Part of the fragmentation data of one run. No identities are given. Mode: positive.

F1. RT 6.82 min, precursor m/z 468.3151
ProductMz  I
101.060  4
132.138  4
133.084  7
175.132  5
177.112  6
203.127  7
233.175  4
279.090  5
283.175  27
349.253  4
366.262  39
393.258  5
410.278  100
410.312  29
451.353  5
451.454  7
468.319  63

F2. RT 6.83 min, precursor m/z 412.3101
ProductMz  I
59.050  41
87.045  21
117.090  13
175.132  23
203.125  17
233.172  14
261.179  4
367.267  5
395.263  100

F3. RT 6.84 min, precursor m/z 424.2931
ProductMz  I
88.112  5
101.061  6
133.088  7
175.131  21
177.108  4
203.128  6
233.175  13
239.148  19
261.169  7
367.271  10
395.261  92
407.307  4
407.339  4
412.250  5
412.292  100
412.327  7

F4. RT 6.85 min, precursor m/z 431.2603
ProductMz  I
153.064  4
159.064  3
175.135  3
233.183  3
239.150  9
367.265  7
377.258  5
395.260  44
407.250  4
407.277  2
407.303  4
407.323  3
407.340  4
412.212  2
412.287  50
412.324  6
412.388  4
424.253  17
424.293  48
424.358  10
424.451  2
431.258  100

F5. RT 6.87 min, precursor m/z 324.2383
ProductMz  I
57.036  21
59.051  58
69.071  7
87.045  47
97.064  10
101.059  8
115.075  100
117.093  9
141.114  18
157.123  8
173.075  8
173.118  41
175.139  8
231.148  6
231.170  10
279.172  21
279.243  11
289.156  14
289.195  39
307.199  30
307.217  18
324.243  19

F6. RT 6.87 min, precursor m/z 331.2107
ProductMz  I
91.053  6
92.058  5
149.021  9
150.025  7
175.129  10
191.133  4
205.086  5
279.167  4
289.209  4
307.177  4
307.211  13
309.177  4
309.227  58
314.158  6
324.177  3
324.225  6
324.238  8
324.315  5
324.327  18
326.217  4
326.248  5
331.207  100

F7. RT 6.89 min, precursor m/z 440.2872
ProductMz  I
59.052  11
87.045  12
101.059  5
115.076  7
173.116  4
175.131  19
198.992  6
203.125  18
231.156  8
261.168  5
309.227  43
331.208  38
335.124  40
335.247  6
337.220  100
354.162  6
354.250  60
354.282  18
354.353  4
354.369  7
423.249  16
440.284  81

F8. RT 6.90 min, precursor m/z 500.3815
ProductMz  I
59.051  9
175.132  12
233.171  5
335.126  5
337.221  8
440.293  27
440.343  4
478.390  100
483.353  27
500.378  56

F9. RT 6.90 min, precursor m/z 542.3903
ProductMz  I
101.059  8
175.130  10
233.172  8
337.221  7
440.278  14
440.315  11
478.388  100
483.350  49
483.449  4
500.238  5
500.331  8
500.377  93
525.363  7
542.385  44

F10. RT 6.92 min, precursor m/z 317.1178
ProductMz  I
59.065  5
128.957  12
169.049  12
204.081  4
227.099  5
250.971  2
274.977  17
292.990  33
299.155  5
299.172  4
300.264  15
317.116  100

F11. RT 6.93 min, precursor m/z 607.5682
ProductMz  I
57.074  1
59.063  2
123.113  1
169.051  1
253.253  3
274.975  1
292.991  4
317.113  20
317.193  12
317.232  1
590.471  1
607.565  100

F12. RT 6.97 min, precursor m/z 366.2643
ProductMz  I
88.113  100
301.141  41
366.262  14

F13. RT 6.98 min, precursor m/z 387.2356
ProductMz  I
279.092  18
301.141  47
366.261  100
387.233  95

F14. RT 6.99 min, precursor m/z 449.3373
ProductMz  I
59.063  100
301.141  5
366.261  10
387.199  8
387.232  22
449.335  64

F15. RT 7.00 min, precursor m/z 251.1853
ProductMz  I
57.035  7
59.051  71
117.093  7
121.028  12
126.066  5
149.023  100
149.068  19
168.110  5
175.126  10
177.054  5
205.123  7
209.085  4
251.189  54

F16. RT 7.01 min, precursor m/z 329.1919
ProductMz  I
59.063  4
98.986  6
149.023  6
152.063  4
168.057  4
174.991  14
233.036  12
250.998  11
251.047  7
251.188  15
251.217  5
252.992  5
309.246  9
310.232  18
312.336  5
327.011  9
327.079  56
327.109  3
327.181  19
327.208  3
327.271  5
329.192  100

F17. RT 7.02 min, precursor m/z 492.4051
ProductMz  I
102.128  32
149.022  5
175.131  8
203.130  6
251.044  6
279.197  4
307.110  6
310.238  8
327.080  13
327.174  4
327.191  5
329.153  7
329.195  58
363.165  12
363.188  5
419.238  14
453.307  54
453.374  4
470.274  11
470.335  100
475.294  15
492.404  8

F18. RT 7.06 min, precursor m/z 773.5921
ProductMz  I
184.073  9
534.524  4
574.515  8
610.588  100
762.603  36
763.604  6

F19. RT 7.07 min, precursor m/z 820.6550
ProductMz  I
184.073  13
579.532  6
601.517  10
725.510  14
762.600  100
784.584  44
820.655  24

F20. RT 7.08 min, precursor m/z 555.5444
ProductMz  I
264.268  17
265.271  37
266.275  28
267.278  10
284.285  5
519.529  8
535.528  8
537.536  100
555.545  28

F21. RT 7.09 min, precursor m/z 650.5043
ProductMz  I
264.268  18
265.271  24
266.276  21
267.279  4
352.251  9
507.521  4
519.521  8
534.522  19
535.526  7
537.532  100
555.546  20
639.638  76
650.500  62

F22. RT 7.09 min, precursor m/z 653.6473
ProductMz  I
102.128  16
264.267  22
265.272  22
266.274  19
267.277  5
284.288  6
352.249  33
370.259  5
394.261  5
519.528  7
534.523  54
535.539  6
537.533  85
552.532  21
555.547  16
639.637  76
650.503  100
653.644  18

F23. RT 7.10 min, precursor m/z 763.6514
ProductMz  I
184.073  100
185.075  35
761.170  12

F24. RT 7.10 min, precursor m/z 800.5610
ProductMz  I
184.073  45
185.076  10
741.481  6
763.605  100
800.555  35

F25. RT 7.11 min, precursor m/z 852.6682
ProductMz  I
301.140  7
574.516  100
741.482  7
763.602  32
800.555  38
852.669  31

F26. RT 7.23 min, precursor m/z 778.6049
ProductMz  I
579.534  56
601.516  12
699.493  12
720.550  28
742.537  100
778.605  87

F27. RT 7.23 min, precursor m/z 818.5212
ProductMz  I
463.214  4
579.533  56
715.457  15
720.547  34
742.533  21
758.498  100
776.512  10
778.605  87
818.520  46

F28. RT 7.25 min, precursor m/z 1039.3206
ProductMz  I
355.070  10
371.101  13
429.090  9
445.119  9
503.108  5
758.505  4
963.255  11
998.289  100
1039.314  66

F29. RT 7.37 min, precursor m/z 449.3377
ProductMz  I
59.063  100
366.263  29
449.336  41

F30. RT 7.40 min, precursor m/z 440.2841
ProductMz  I
301.141  100
380.289  5
383.331  35
423.255  5
440.290  22

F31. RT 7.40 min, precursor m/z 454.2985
ProductMz  I
101.060  8
198.992  4
203.129  4
217.144  5
301.141  100
380.269  9
383.266  5
383.333  37
413.268  34
440.281  22
440.314  13
440.333  6
454.301  29

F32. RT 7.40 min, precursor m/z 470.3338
ProductMz  I
59.051  6
175.131  6
203.128  7
233.184  5
301.140  100
347.244  6
380.279  7
383.292  6
383.332  39
413.267  75
437.263  6
440.280  16
440.310  36
453.295  13
453.324  10
454.310  55
454.353  4
470.335  28

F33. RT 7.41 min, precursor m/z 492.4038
ProductMz  I
60.083  6
102.127  100
149.020  6
175.131  4
203.141  5
301.140  73
363.165  6
380.298  4
383.328  45
413.264  61
440.267  7
440.287  14
440.308  18
440.326  10
453.292  15
453.312  9
454.292  28
454.315  22
470.331  54
470.378  12
475.301  8

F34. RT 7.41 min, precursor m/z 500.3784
ProductMz  I
59.052  32
117.089  11
175.133  30
233.181  9
301.140  82
363.177  25
383.225  16
383.332  39
413.265  81
440.278  22
440.299  16
440.328  30
453.298  31
454.294  79
470.247  11
470.308  9
470.336  49
475.296  23
483.361  54
492.396  16
492.412  34
500.380  100

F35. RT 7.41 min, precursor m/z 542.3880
ProductMz  I
101.060  13
175.131  24
233.177  19
301.139  54
363.169  12
383.328  43
413.267  65
419.219  7
440.288  9
440.312  20
453.310  22
454.292  23
454.320  18
470.260  8
470.332  38
475.296  13
483.354  79
492.397  44
500.239  9
500.309  10
500.381  100
525.366  21

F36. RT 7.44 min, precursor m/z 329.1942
ProductMz  I
59.064  7
98.985  9
149.023  100
150.027  48
151.028  58
174.991  5
181.046  4
205.087  21
206.086  5
207.091  13
209.077  6
229.101  5
252.998  8
261.132  8
281.160  19
313.149  23
313.210  5
313.233  6
329.193  76

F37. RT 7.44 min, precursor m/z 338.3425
ProductMz  I
59.063  100
60.065  17
60.083  17
101.059  19
149.024  40
150.024  18
151.030  27
205.082  10
206.088  7
207.090  9
261.125  7
261.151  6
281.166  16
313.148  8
313.167  6
321.197  7
321.313  6
329.155  15
329.194  69
329.243  10
329.297  5
338.341  29

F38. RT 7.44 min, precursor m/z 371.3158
ProductMz  I
59.062  55
111.045  11
129.054  19
147.066  8
149.025  50
150.026  10
151.029  18
159.065  8
205.082  14
281.163  17
313.150  13
321.183  18
321.216  6
321.241  6
321.310  14
329.146  11
329.168  10
329.192  100
338.221  69
338.252  8
338.343  54
371.319  7

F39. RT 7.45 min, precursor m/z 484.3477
ProductMz  I
149.023  100
167.035  8
279.153  7
391.283  37
409.280  25
426.304  35
467.320  5
484.345  11

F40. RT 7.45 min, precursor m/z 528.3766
ProductMz  I
59.050  5
87.043  6
149.022  98
167.039  9
175.130  10
203.125  12
261.168  12
279.159  19
291.220  6
391.282  100
409.281  52
424.969  4
426.259  13
426.301  62
467.318  43
484.296  24
484.345  67
484.369  12

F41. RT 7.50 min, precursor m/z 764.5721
ProductMz  I
413.266  53
579.533  100

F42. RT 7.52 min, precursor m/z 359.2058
ProductMz  I
254.152  4
279.089  4
301.134  5
309.227  4
313.203  7
335.207  8
337.203  5
337.223  8
342.105  4
352.190  5
352.235  53
352.356  92
359.204  100

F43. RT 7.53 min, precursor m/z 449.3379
ProductMz  I
59.063  100
279.094  5
352.356  4
359.203  7
366.263  31
449.339  46

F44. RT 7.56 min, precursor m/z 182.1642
ProductMz  I
58.074  5
59.065  56
68.056  22
84.082  55
99.090  46
101.106  48
123.088  22
123.102  44
140.076  8
182.161  100

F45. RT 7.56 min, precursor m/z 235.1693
ProductMz  I
57.073  23
59.065  5
101.061  6
140.078  2
158.005  6
179.112  28
182.129  9
182.165  33
235.165  100

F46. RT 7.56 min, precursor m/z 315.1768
ProductMz  I
150.023  6
157.051  6
161.095  50
175.112  9
179.105  33
182.164  34
187.105  8
203.107  21
203.135  10
221.117  9
221.126  7
231.156  16
235.169  100
235.188  16
259.114  6
277.152  6
277.179  25
277.218  6
294.180  15
294.199  26
294.230  22
315.173  44

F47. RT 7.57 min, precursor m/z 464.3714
ProductMz  I
74.097  72
149.023  24
161.096  21
173.086  10
179.109  50
195.128  8
205.087  40
211.129  8
235.168  84
251.048  18
277.175  15
279.145  25
294.168  6
294.186  10
294.207  21
315.147  30
315.181  100
363.326  32
380.212  11
380.269  84
380.324  18
380.382  18

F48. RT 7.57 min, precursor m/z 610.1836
ProductMz  I
149.021  23
171.140  6
179.103  10
205.080  8
221.122  7
234.982  6
235.170  45
251.092  8
252.180  8
279.091  14
279.159  8
294.187  38
315.176  40
315.195  18
355.064  13
355.076  24
380.211  7
380.273  53
464.278  5
464.322  11
464.359  12
610.181  100

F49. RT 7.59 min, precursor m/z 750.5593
ProductMz  I
88.113  10
721.508  10
748.164  2
750.557  100

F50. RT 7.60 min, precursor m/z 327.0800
ProductMz  I
53.045  20
59.049  10
59.055  80
98.985  100
152.057  50
153.071  33
174.990  65
174.998  89
228.098  95
233.023  27
233.039  62
310.242  32

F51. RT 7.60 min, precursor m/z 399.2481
ProductMz  I
59.065  12
145.116  4
152.065  11
159.069  8
187.105  7
215.023  9
217.114  7
217.149  8
239.147  5
250.994  5
251.049  7
292.990  6
310.231  16
327.079  44
327.160  6
327.184  11
327.212  6
351.229  9
379.225  16
396.214  16
396.262  100
396.303  19

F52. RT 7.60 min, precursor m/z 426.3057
ProductMz  I
59.053  10
101.060  42
152.060  7
159.062  9
159.106  6
203.123  11
217.143  17
233.039  13
327.080  42
327.175  22
327.244  8
379.237  11
396.263  100
396.300  10
396.331  9
399.240  8
399.272  18
399.311  17
399.333  11
409.269  16
409.290  29
426.303  55

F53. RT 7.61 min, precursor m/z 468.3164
ProductMz  I
175.130  22
203.130  15
217.144  27
283.174  29
327.072  38
327.088  10
327.169  12
327.192  10
327.293  18
379.230  9
396.260  100
396.320  11
399.255  17
399.296  18
409.278  81
409.309  11
426.269  27
426.297  59
426.317  35
433.332  9
451.356  23
468.321  66

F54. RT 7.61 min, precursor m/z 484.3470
ProductMz  I
59.054  18
101.060  45
133.090  22
217.142  22
250.996  15
299.171  22
327.075  48
327.288  17
351.244  34
396.257  97
399.251  30
399.308  52
409.262  18
409.283  50
426.259  54
426.308  88
467.309  20
467.330  21
468.294  15
468.312  54
468.375  60
484.344  100

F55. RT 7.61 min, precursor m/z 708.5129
ProductMz  I
165.094  12
217.143  11
327.183  13
379.223  20
396.263  48
399.249  11
409.274  31
426.294  33
426.322  12
467.339  11
468.302  18
468.353  9
468.389  18
484.341  35
484.360  22
498.341  76
498.380  13
498.402  13
551.313  17
663.449  19
663.465  15
708.512  100

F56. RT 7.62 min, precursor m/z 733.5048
ProductMz  I
71.062  20
396.260  12
399.335  5
409.284  14
413.278  7
426.297  8
467.323  10
468.331  19
468.397  13
484.313  20
484.338  12
484.365  9
495.246  7
495.284  6
498.323  34
498.366  16
551.321  6
593.535  6
607.391  13
663.433  10
663.460  17
708.511  100

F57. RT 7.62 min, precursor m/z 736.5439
ProductMz  I
74.098  15
396.262  5
409.290  3
426.313  2
439.201  2
467.316  2
467.337  3
468.322  2
484.339  4
484.357  2
484.376  2
498.339  8
551.338  3
579.537  2
607.376  3
607.389  4
663.440  3
663.464  6
708.513  24
733.502  16
733.567  3
736.541  100

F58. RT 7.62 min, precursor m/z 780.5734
ProductMz  I
118.122  9
498.318  7
607.387  5
663.455  5
708.509  14
733.516  13
736.537  100

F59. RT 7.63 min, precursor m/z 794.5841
ProductMz  I
132.138  20
184.073  21
736.546  6
790.632  74
791.635  100
794.578  19

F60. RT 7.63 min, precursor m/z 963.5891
ProductMz  I
132.138  7
184.072  6
685.432  39
736.544  5
790.630  66
791.631  100
794.585  23
963.586  25

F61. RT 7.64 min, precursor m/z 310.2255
ProductMz  I
59.053  5
101.059  22
149.022  100
158.964  5
181.977  5
293.193  26

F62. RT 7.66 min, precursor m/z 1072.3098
ProductMz  I
299.062  3
355.069  14
359.028  3
371.101  15
429.088  9
445.119  11
503.108  4
519.135  2
577.122  1
579.533  13
764.565  31
773.539  2
1037.270  9
1072.307  100

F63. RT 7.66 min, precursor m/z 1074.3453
ProductMz  I
299.061  5
355.069  17
356.070  5
359.027  4
371.100  22
372.102  5
373.098  6
429.087  14
445.118  15
447.117  5
503.108  6
764.565  9
1037.270  10
1039.269  12
1072.308  100

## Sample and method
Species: Mus musculus
Material: lipid standards
Run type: standard
Method: QTOF positive mode
Title: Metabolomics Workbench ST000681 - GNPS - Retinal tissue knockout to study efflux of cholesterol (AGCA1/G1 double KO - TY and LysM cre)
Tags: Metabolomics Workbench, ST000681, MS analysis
